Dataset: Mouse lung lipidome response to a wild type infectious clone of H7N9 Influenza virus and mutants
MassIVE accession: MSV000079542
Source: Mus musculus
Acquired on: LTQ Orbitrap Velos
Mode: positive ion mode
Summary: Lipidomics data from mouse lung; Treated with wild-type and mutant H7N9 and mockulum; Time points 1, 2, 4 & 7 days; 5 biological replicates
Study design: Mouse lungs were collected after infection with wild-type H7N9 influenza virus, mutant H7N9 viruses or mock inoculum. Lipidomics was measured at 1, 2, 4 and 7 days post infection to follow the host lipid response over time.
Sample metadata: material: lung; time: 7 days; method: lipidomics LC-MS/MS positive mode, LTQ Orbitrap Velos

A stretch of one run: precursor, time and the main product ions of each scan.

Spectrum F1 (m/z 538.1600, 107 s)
521.1157  100, 505.0991  39, 282.9797  12, 281.0321  8, 520.1094  5, 281.9256  4, 504.1911  4, 299.0779  1, 496.7714  1, 417.0461  1

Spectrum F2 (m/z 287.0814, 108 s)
177.0514  100, 205.0876  20, 270.2222  11, 269.3134  10, 226.9537  10, 231.0291  4, 186.9878  4, 225.1650  3, 242.9691  2, 147.0390  2, 251.2388  2, 217.1887  2, 129.0574  2, 183.9811  2

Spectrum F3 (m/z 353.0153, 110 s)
335.2443  100, 293.0699  28, 193.0798  25, 279.0387  24, 151.0093  24, 317.3409  21, 123.1662  17, 311.9942  17, 179.1449  17, 308.2526  17, 336.1643  15, 236.9989  12, 307.3077  11, 312.8870  10

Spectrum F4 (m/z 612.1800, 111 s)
357.0680  100, 355.0704  63, 356.0702  39, 221.0845  30, 285.0097  29, 149.0452  23, 287.0074  19, 301.0599  15, 402.9842  15, 239.0956  14, 286.0111  14, 299.0630  13, 223.0807  12, 420.9941  9

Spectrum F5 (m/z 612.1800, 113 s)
356.9936  100, 355.0676  57, 356.0704  37, 579.1049  10, 373.1234  9, 221.0063  7, 283.0562  6, 417.0561  5, 371.1398  4, 595.2444  3, 372.1968  3, 357.9151  3, 267.0191  3, 281.0554  3

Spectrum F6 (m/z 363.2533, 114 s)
247.0625  100, 99.0469  37, 265.0828  23, 148.9315  23, 345.1867  15, 204.9715  9, 318.3629  6, 327.0592  6, 321.9260  5, 322.9228  3, 300.2608  3, 328.0471  2, 345.9787  2, 275.1402  2

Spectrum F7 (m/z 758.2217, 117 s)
299.0619  100, 149.0449  91, 281.0519  71, 359.0295  64, 225.0431  42, 341.0175  38, 221.0842  37, 344.9778  30, 285.0096  28, 415.0364  24, 355.0683  23, 239.0941  18, 167.0550  17, 324.9837  10

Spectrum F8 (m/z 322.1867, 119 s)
277.1328  100, 305.2617  19, 304.2610  13, 278.0801  7, 221.1635  4, 205.1947  4, 286.3381  3, 282.0158  3, 313.7753  2, 280.9318  2, 173.9362  2, 241.0634  2, 101.1043  2, 278.6973  2

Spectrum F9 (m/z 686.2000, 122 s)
431.0777  100, 430.0549  39, 429.1480  35, 355.1275  13, 357.1179  13, 341.0286  9, 342.9774  8, 371.0804  7, 446.9180  7, 221.0205  6, 668.4735  5, 653.1492  5, 356.1469  4, 669.1898  2

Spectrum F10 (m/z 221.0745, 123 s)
175.9416  100, 161.0659  92, 203.0901  77, 179.0990  72, 151.0851  35, 193.1550  35, 179.9417  35, 123.0803  29, 161.9542  26, 175.0851  26, 137.0938  13, 162.8234  11, 147.0410  11, 165.0786  11

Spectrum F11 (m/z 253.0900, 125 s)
235.1364  100, 217.1643  24, 195.0578  16, 123.1397  11, 207.1668  9, 193.1238  8, 211.1055  8, 197.1215  8, 189.2336  6, 169.1395  6, 175.1645  6, 164.9892  6, 135.1217  5, 121.0354  5

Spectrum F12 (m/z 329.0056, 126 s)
252.9631  100, 251.0001  61, 174.9793  13, 311.2589  9, 176.9581  6, 284.2885  5, 269.2145  4, 312.2201  4, 253.7269  3, 310.2925  3, 283.2931  2, 263.2875  2, 282.2607  2, 99.0796  1

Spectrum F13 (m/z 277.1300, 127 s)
203.0727  100, 206.0437  55, 259.1266  47, 231.1142  43, 233.0155  43, 217.0441  26, 191.0714  23, 220.8757  20, 260.0603  20, 165.1468  19, 235.9259  18, 235.0492  15, 234.1893  13, 237.0708  13

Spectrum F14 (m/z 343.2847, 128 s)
325.2855  100, 231.1832  93, 298.2427  52, 243.0616  51, 299.3465  39, 240.2839  36, 326.1357  29, 119.0565  28, 145.0982  20, 259.1038  18, 301.8650  18, 307.1094  18, 312.9803  17, 227.1961  16

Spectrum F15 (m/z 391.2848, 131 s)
279.0598  100, 148.9284  94, 113.1061  42, 261.1068  28, 166.9135  23, 71.0794  13, 373.3282  7, 346.0432  3, 259.9267  3, 374.0500  1

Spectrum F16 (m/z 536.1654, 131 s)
299.0621  100, 281.0515  80, 149.0450  56, 415.0370  49, 344.9767  23, 359.0290  15, 167.0554  13, 221.0846  12, 223.0638  11, 341.0184  9, 326.9659  7, 239.0952  6, 147.0657  4, 225.0425  4

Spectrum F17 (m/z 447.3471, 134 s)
289.0975  100, 141.0034  75, 431.1006  73, 307.2384  40, 85.0835  24, 429.3956  11, 287.9715  10, 402.1436  5, 148.9736  5, 384.3133  4, 167.1121  3, 430.2065  3, 432.0871  3, 293.1841  2

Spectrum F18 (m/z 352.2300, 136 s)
334.1958  100, 289.1348  79, 335.1649  28, 307.2096  19, 255.1427  18, 113.1045  12, 97.1120  12, 292.1137  10, 179.0940  10, 278.2216  9, 171.0380  8, 310.9987  8, 131.0668  7, 316.3103  6

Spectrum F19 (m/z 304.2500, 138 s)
287.2446  100, 286.2849  30, 262.7362  24, 241.1806  22, 259.2579  18, 268.0372  17, 245.0745  12, 232.9754  12, 260.9519  11, 248.1850  10, 244.1223  10, 269.2667  8, 113.1027  7, 276.2727  6

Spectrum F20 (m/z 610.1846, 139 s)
355.0702  100, 285.0099  29, 221.0845  28, 299.0623  20, 281.0513  17, 149.0451  15, 239.0950  12, 400.9848  11, 415.0370  9, 418.9959  6, 266.9988  5, 344.9767  5, 167.0559  4, 425.3260  2

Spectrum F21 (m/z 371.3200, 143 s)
259.1106  100, 128.9689  33, 147.0259  32, 241.0860  29, 328.9904  21, 355.0222  18, 353.2484  10, 111.0408  6, 194.9713  6, 295.0876  5, 326.3313  4, 354.2179  4, 329.9912  3, 311.0346  3

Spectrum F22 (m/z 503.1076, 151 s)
281.0543  100, 485.1916  28, 486.2342  23, 458.2900  21, 415.1129  19, 440.2470  13, 372.2476  11, 275.2143  10, 221.1494  10, 299.1424  9, 153.0929  9, 404.2312  7, 341.1054  6, 343.0428  6

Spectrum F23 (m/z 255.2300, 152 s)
237.1217  100, 219.1454  25, 209.1349  12, 195.1603  12, 238.0030  10, 121.1161  5, 213.9444  5, 177.1561  4, 125.0746  3, 159.1227  3, 109.0784  3, 227.0181  3, 163.1205  3, 215.0987  3

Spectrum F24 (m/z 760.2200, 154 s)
505.2472  100, 281.0606  80, 431.1173  63, 283.0698  50, 504.1317  34, 282.0645  31, 503.1834  30, 343.1029  26, 429.1345  19, 371.2195  18, 355.1136  15, 341.1451  13, 430.1965  11, 742.4927  10

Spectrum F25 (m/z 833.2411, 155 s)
356.1652  100, 355.1109  92, 504.1020  67, 648.6606  56, 816.0988  30, 281.9194  27, 503.1842  26, 578.2806  22, 429.0869  17, 267.0093  16, 280.8133  12, 221.1166  10, 814.6180  10, 286.0309  10

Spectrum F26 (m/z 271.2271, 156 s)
253.1247  100, 254.2007  27, 211.1256  14, 195.1836  8, 243.2257  7, 200.1854  5, 197.2534  5, 235.2724  5, 172.8069  4, 183.0546  4, 93.0567  4, 228.1592  4, 215.0462  4, 113.1021  3

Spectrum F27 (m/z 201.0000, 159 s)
159.9702  100, 177.9806  28, 157.0270  26, 142.0037  12, 118.9675  10, 159.0063  8, 160.0133  6, 133.9908  5, 100.9569  5, 115.9802  4, 136.9540  4, 185.0331  3, 170.0099  3, 125.9723  3

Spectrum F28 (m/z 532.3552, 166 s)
375.1728  100, 431.2354  80, 487.2980  29, 532.3557  5, 319.1103  5

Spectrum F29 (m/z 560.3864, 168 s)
487.3165  100, 497.3282  89, 515.3625  51, 479.4079  38, 543.4282  26, 542.3737  23, 403.2194  13, 496.0103  13, 431.2400  12, 525.1859  11, 500.5563  11, 435.4074  10, 311.2815  10, 461.3044  10

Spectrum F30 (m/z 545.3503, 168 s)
482.1678  100, 527.4193  82, 500.3743  38, 447.2347  26, 489.0905  22, 320.3065  18, 469.8030  17, 281.2145  16, 503.4338  16, 423.3444  16, 351.3451  15, 526.6262  14, 536.4419  14, 499.5413  13

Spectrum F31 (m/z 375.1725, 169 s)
263.0471  100, 319.1100  86, 375.1728  20

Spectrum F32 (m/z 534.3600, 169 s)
433.2413  100, 377.1791  99, 376.1759  81, 489.3042  48, 432.2382  44, 375.1718  21, 488.3042  6, 431.2348  5, 234.2239  3, 332.1722  3, 460.2117  3, 255.2005  3, 325.2589  3, 178.2183  2

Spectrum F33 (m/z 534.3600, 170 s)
489.3133  100, 488.3261  30, 433.2246  20, 432.2394  11, 431.3030  2, 490.2227  2, 487.4605  2, 376.1677  1

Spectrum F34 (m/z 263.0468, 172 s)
245.1893  100, 183.2079  15, 109.1391  12, 195.0735  11, 227.2757  8, 217.0807  7, 235.2439  7, 247.1199  7, 163.1403  6, 161.1229  6, 147.0975  6, 187.0163  5, 131.0930  5, 201.2294  5

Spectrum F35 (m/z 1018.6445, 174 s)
1000.5082  100, 982.5916  66, 1001.3176  64, 859.4542  33, 973.5111  28, 570.1592  27, 789.3862  22, 847.4078  21, 937.6746  20, 532.1227  20, 684.5013  18, 923.6133  17, 533.1304  17, 312.0824  17

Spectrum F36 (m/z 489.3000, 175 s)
377.1788  100, 376.1761  59, 433.2411  36, 375.1732  12, 432.2383  10, 321.1157  6, 320.1134  6, 319.1065  2, 335.2584  2, 310.2192  1, 455.4240  1, 120.8360  1, 381.2881  1

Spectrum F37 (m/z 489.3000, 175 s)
433.2406  100, 432.2886  30, 377.1872  11, 376.1714  6, 433.9767  6, 431.3415  3, 471.2365  2, 375.1552  2

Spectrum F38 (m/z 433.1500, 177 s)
377.0948  100, 320.9491  25, 433.1563  24, 279.0518  21, 376.1563  16, 335.1544  15, 244.9712  9, 215.0558  7, 415.1716  6, 222.9447  6, 424.7834  6, 378.1530  5, 416.2552  3, 322.8864  3

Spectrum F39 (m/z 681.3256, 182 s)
195.0359  100, 116.9681  26, 666.1425  10, 184.0734  5, 256.7117  3, 216.0813  3, 94.9413  2, 93.0697  2, 241.1615  2, 192.1443  2, 667.1503  2, 199.9684  2, 637.3091  2, 333.3463  2

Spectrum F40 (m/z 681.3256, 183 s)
195.0458  100, 663.4122  48, 496.5315  13, 636.5881  9, 664.3207  5, 621.5438  4, 478.4587  4, 618.4616  4, 635.4430  4, 623.3680  3, 369.3420  3, 645.4689  3, 565.3563  3, 625.0119  3

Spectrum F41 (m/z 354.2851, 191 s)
103.0500  100, 175.0964  71, 337.2573  29, 309.3541  2, 318.2801  1, 335.6660  1

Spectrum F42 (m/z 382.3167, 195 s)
102.9977  100, 175.0465  55, 364.2183  31, 337.1459  28, 365.1963  19, 347.2256  5, 346.2748  5, 319.1395  3, 338.0773  3, 339.2686  1, 322.1508  1, 318.2666  1, 119.0240  1, 269.2178  1

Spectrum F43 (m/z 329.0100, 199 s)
98.9844  100, 174.9925  21, 176.9897  11, 262.9827  10, 284.1792  9, 104.9925  8, 283.1753  6, 252.9978  6, 133.0863  5, 247.0070  4, 134.0892  3, 180.9785  3, 128.9539  2, 311.2023  2

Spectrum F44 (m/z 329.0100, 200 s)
252.9253  100, 283.1465  54, 250.9491  53, 284.1551  45, 174.9632  11, 311.2714  9, 262.9314  7, 247.0349  7, 176.9853  4, 269.0479  4, 312.2856  4, 255.0876  3, 187.1136  3, 285.0241  3

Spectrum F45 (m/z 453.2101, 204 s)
453.2096  100, 370.8958  18, 354.8938  10, 408.8050  8, 422.7406  7, 435.0070  5, 288.9907  4, 393.2286  4, 421.1140  4, 365.2440  3, 377.0797  3, 397.1326  3, 410.0166  3, 277.1223  3

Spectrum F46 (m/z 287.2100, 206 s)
287.2080  100, 177.0676  81, 205.0482  43, 227.0302  16, 255.1817  14, 155.1180  8, 225.0143  3, 224.9661  3, 97.0051  2, 111.0892  2, 128.9538  2, 160.9769  1, 124.9997  1, 116.0709  1

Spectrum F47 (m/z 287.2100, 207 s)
226.9799  100, 205.0074  55, 177.0165  54, 242.9298  27, 269.1467  16, 255.2116  14, 270.2401  9, 178.0185  5, 231.1827  5, 243.9282  4, 256.8731  4, 227.9984  3, 251.0973  3, 225.0275  3

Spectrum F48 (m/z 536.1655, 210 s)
299.0620  100, 281.0513  78, 149.0449  56, 415.0369  49, 344.9765  25, 359.0288  17, 221.0842  12, 167.0555  11, 223.0635  10, 341.0184  10, 326.9663  6, 239.0953  5, 147.0656  4, 225.0432  3

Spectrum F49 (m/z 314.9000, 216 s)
297.3484  100, 298.0365  93, 254.8630  46, 273.9374  32, 241.1537  26, 269.1797  26, 270.9343  24, 173.2195  24, 169.0763  18, 294.1172  17, 136.8354  16, 202.9511  15, 270.0604  14, 273.1897  14

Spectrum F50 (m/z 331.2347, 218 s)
185.0828  100, 199.0443  19, 256.1546  12, 187.0712  9, 116.0628  1, 110.1349  1

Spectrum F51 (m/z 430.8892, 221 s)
320.9074  100, 318.9354  49, 208.9265  11, 342.9822  10, 342.0922  8, 210.9906  6, 340.9971  4, 321.7076  3, 385.3261  2, 413.2426  2, 386.2220  2, 319.9728  2, 99.0184  2, 219.2657  1

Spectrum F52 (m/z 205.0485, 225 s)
164.0639  100, 187.1061  64, 188.1553  58, 149.0755  26, 173.1263  16, 163.0795  10, 148.1141  9, 177.2285  8, 145.0266  7, 176.0803  7, 202.9814  5, 181.9952  3, 159.0455  3, 135.1244  3

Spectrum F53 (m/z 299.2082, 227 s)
198.1271  100, 256.1854  13, 155.0954  11, 267.2120  8, 198.9745  8, 281.1339  7, 184.1359  5, 210.1365  3, 185.1413  2, 257.9839  2, 253.1285  2, 224.1866  2, 282.2705  2, 254.2382  1

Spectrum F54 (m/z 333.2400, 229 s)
186.0762  100, 187.0973  76, 185.0903  75, 258.1456  18, 257.1664  14, 200.0818  14, 201.0956  13, 199.0984  8, 188.1076  7, 189.0679  6, 256.1667  5, 110.1421  2, 111.1302  2, 202.1044  2

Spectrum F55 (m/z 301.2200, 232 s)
283.1710  100, 185.0387  35, 155.0720  25, 199.1167  12, 169.0333  10, 226.1057  7, 256.1088  6, 284.1943  5, 187.0905  3, 257.9836  3, 200.2023  2, 243.1683  2, 157.1436  2, 259.8808  2

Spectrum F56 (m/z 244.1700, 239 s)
143.0816  100, 147.1955  32, 226.1171  30, 212.1561  28, 173.1417  9, 227.1667  7, 188.0819  6, 159.1219  6, 185.1835  4, 128.1369  4, 155.1192  4, 190.7778  3, 126.1215  3, 227.7725  2

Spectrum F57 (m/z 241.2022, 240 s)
184.0758  100, 223.1048  43, 198.0989  36, 205.0967  8, 199.1467  3, 183.0926  2, 224.0879  2, 185.0276  2, 181.0764  2, 177.2058  2, 163.1054  1, 209.0443  1, 187.1674  1, 167.0921  1

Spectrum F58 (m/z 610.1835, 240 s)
356.0709  100, 355.0700  70, 285.0100  32, 221.0845  28, 149.0449  20, 286.0101  19, 299.0620  16, 300.0628  16, 222.0847  15, 401.9848  15, 281.0512  14, 282.0522  13, 239.0946  10, 416.0387  10

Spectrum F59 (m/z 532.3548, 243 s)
375.1722  100, 431.2346  76, 487.2973  26, 532.3495  9, 319.1104  3, 470.7027  2, 167.8419  2, 119.1295  2, 457.0287  2, 198.2357  2, 296.9262  2, 268.3118  2, 163.0699  2, 255.9983  2

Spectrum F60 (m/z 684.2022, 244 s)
359.0286  100, 341.0181  70, 355.0697  57, 429.0889  35, 221.0845  33, 225.0428  30, 149.0448  29, 285.0094  22, 239.0951  18, 299.0615  16, 281.0509  15, 223.0639  8, 400.9834  7, 475.0024  6

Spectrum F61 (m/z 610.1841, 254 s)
355.0699  100, 285.0098  28, 221.0843  27, 299.0620  19, 149.0449  16, 281.0513  16, 239.0950  12, 400.9843  12, 415.0368  9, 418.9957  6, 266.9986  6, 344.9761  5, 167.0558  3, 425.3271  3

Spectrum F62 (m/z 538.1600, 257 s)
149.0449  100, 301.0592  90, 299.0619  77, 283.0486  72, 281.0514  56, 346.9751  50, 300.0624  36, 282.0514  30, 417.0351  28, 151.0416  24, 167.0553  19, 361.0258  17, 221.0848  17, 344.9760  16

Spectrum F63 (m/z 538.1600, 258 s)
521.1487  100, 505.0432  39, 282.9604  12, 520.3660  9, 280.9766  7, 281.9959  5, 522.0136  3

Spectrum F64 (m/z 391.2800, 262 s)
148.9880  100, 279.1079  100, 113.0383  42, 260.9651  28, 166.9437  23, 290.1837  10, 373.3059  7, 289.2817  5, 288.3272  3, 346.2299  2, 199.1842  2, 227.1048  2, 244.0878  2, 279.8938  2

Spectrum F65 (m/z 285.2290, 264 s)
186.0406  100, 185.0569  60, 144.1075  12, 229.1362  11, 143.0829  10, 269.1673  4, 202.1150  4, 228.1328  4, 243.1301  3, 198.0993  3, 201.1665  3, 268.1316  2, 186.8679  2, 142.0717  2

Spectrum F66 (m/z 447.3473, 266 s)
289.0729  100, 141.0413  58, 431.1192  43, 307.1760  33, 99.0886  18, 429.2478  11, 288.2011  11, 402.2293  7, 415.3454  6, 384.3427  6, 325.2888  5, 342.9493  5, 148.9647  5, 167.0305  4

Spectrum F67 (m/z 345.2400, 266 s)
116.0707  100, 203.1655  86, 202.1634  84, 201.1602  65, 117.0740  57, 345.2417  39, 118.0749  25, 200.1478  9, 199.1447  8, 130.0863  4, 159.1136  3, 198.1326  3, 160.1167  3, 131.0899  2

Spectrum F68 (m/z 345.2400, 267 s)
203.0912  100, 202.0878  86, 201.1029  75, 200.1088  12, 199.0786  9, 327.2736  3, 116.0674  3, 270.1846  3, 117.0100  2, 203.8217  2, 160.0924  2, 159.0586  1, 118.1236  1, 198.1115  1

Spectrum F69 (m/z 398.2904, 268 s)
325.2314  100, 380.2073  61, 335.2926  58, 353.2688  45, 381.1566  34, 317.2637  23, 299.2161  19, 338.3010  15, 363.2315  14, 356.8099  13, 161.1420  12, 366.2764  9, 354.1338  8, 361.9927  7

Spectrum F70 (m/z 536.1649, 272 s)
299.0621  100, 281.0515  76, 149.0450  60, 415.0371  46, 344.9766  21, 359.0291  16, 221.0844  13, 167.0555  13, 223.0636  11, 341.0182  10, 326.9660  6, 239.0950  6, 147.0659  5, 225.0429  4

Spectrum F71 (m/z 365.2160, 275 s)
174.1209  100, 347.2585  71, 333.2337  23, 320.1957  21, 329.1920  17, 249.1570  17, 305.1996  13, 251.1813  12, 150.1166  10, 183.0344  10, 252.2054  10, 123.1049  10, 307.0483  10, 211.1165  9

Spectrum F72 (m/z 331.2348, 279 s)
185.0716  100, 199.0408  21, 256.1258  11, 187.0632  9, 252.9127  5, 254.9411  3, 313.1573  1, 116.0656  1, 286.0712  1

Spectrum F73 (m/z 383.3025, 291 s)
325.3043  100, 365.3344  37, 338.1999  13, 347.3591  9, 320.1421  9, 103.0989  8, 366.3584  8, 309.3792  8, 351.3101  6, 263.2196  6, 349.2170  5, 321.2808  4, 287.1311  4, 302.2713  4

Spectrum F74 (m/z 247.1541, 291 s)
203.0325  100, 201.0166  27, 157.0273  15, 187.0378  7, 171.0169  6, 204.0365  6, 159.0071  6, 143.0105  4, 159.0431  3, 204.0161  3, 185.0225  3, 124.0871  3, 195.0305  2, 219.8455  2

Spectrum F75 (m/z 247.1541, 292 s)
202.9998  100, 205.0389  16, 215.2168  15, 204.0807  15, 229.2586  13, 113.1063  12, 135.1162  11, 187.1405  10, 107.0472  7, 202.0323  4, 162.9512  3, 124.1403  3, 159.0878  3, 165.0437  3

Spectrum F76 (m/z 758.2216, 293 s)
299.0619  100, 149.0450  84, 281.0516  84, 359.0290  56, 221.0842  39, 225.0430  37, 341.0182  36, 344.9762  29, 285.0100  22, 355.0705  21, 184.0727  20, 415.0365  17, 239.0945  13, 167.0561  10

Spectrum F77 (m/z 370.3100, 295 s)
325.2033  100, 353.1426  82, 328.9442  81, 352.2332  48, 307.2104  33, 328.0729  23, 289.1708  21, 194.9302  18, 338.3006  15, 207.0718  14, 299.1304  13, 310.2606  13, 295.0717  13, 311.0833  11

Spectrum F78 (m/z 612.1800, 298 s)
357.0676  100, 355.0700  75, 356.0706  36, 285.0104  27, 287.0064  26, 221.0847  25, 149.0449  20, 301.0595  19, 402.9832  18, 299.0619  16, 281.0512  15, 223.0809  15, 239.0952  14, 286.0093  13

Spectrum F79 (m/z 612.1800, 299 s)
357.0398  100, 355.0565  52, 356.0462  31, 595.2819  7, 281.1220  7, 373.1703  7, 594.3696  7, 579.0803  6, 283.1381  6, 371.1244  4, 357.8370  4, 221.0853  3, 427.4379  3, 266.9628  3

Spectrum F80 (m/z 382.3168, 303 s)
103.0773  100, 364.2443  44, 175.0448  43, 365.1903  30, 337.1979  25, 319.2448  13, 350.2473  12, 203.1457  8, 346.3960  7, 284.3280  7, 301.2687  6, 294.3062  5, 265.0498  5, 323.1485  4

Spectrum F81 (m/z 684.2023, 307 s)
359.0287  100, 341.0182  70, 355.0699  62, 221.0843  38, 429.0886  34, 149.0449  33, 225.0427  31, 285.0098  23, 239.0944  18, 299.0610  15, 400.9851  15, 281.0518  12, 167.0553  7, 418.9984  6

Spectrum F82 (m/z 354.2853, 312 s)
103.0660  100, 175.0111  71, 337.1863  38, 336.2054  12, 309.1830  11, 266.9844  3, 291.1236  3, 319.2252  2, 301.1263  1, 310.1586  1, 308.1648  1, 295.2226  1, 223.2170  1

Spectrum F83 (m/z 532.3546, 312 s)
375.1719  100, 431.2350  80, 487.2956  28, 479.5609  5, 335.7505  5, 179.0315  5, 289.0521  4, 222.0295  4, 520.1743  4, 253.0452  4, 162.1189  4, 296.1297  4, 208.8280  4, 373.2274  4

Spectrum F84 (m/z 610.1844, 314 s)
355.0703  100, 285.0100  31, 221.0845  29, 299.0624  19, 149.0451  16, 281.0516  15, 239.0951  13, 400.9855  12, 415.0374  9, 418.9962  6, 344.9765  5, 266.9991  4, 425.3252  4, 167.0557  4

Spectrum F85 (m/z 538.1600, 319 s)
301.0591  100, 149.0449  89, 299.0621  85, 417.0355  84, 283.0485  76, 281.0510  59, 300.0626  39, 346.9749  35, 282.0516  30, 151.0414  26, 361.0272  22, 167.0554  21, 221.0847  14, 223.0646  14

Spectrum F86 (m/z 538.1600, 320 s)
521.0995  100, 505.0906  29, 283.0239  11, 280.9626  9, 520.1165  8, 282.0193  4, 522.0993  2, 504.1145  2, 493.3229  1, 492.2715  1, 475.3177  1

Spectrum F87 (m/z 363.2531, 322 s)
247.0756  100, 345.2099  44, 99.1048  39, 148.9752  30, 265.2162  22, 318.3173  11, 346.1307  11, 331.3414  8, 246.0385  7, 327.3082  4, 303.1044  4, 305.0402  4, 319.2875  4, 321.6806  4

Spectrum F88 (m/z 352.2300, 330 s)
307.1092  100, 289.0424  18, 334.3031  13, 335.1711  6, 113.1402  4, 307.9974  4, 306.2788  3, 97.0191  3, 99.1088  3, 123.0622  3, 278.1159  2, 231.2024  2, 255.1412  2, 115.1416  1

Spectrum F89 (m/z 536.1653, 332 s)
299.0621  100, 281.0515  83, 149.0450  56, 415.0372  47, 344.9766  22, 359.0293  15, 167.0555  13, 221.0845  12, 341.0181  11, 223.0635  10, 326.9663  7, 239.0951  5, 225.0435  4, 147.0657  4

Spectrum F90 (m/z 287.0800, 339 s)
177.0332  100, 269.1149  42, 187.0195  14, 270.1748  12, 231.0895  10, 245.7568  9, 242.1130  8, 186.0817  7, 225.0572  6, 243.1640  6, 223.0193  6, 255.1846  5, 185.0718  5, 155.0967  5

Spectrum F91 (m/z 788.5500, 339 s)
603.5352  100, 184.0738  22, 350.2737  7, 95.0848  6, 388.8993  5, 287.8727  5, 92.0447  5, 401.7958  5, 96.8949  4
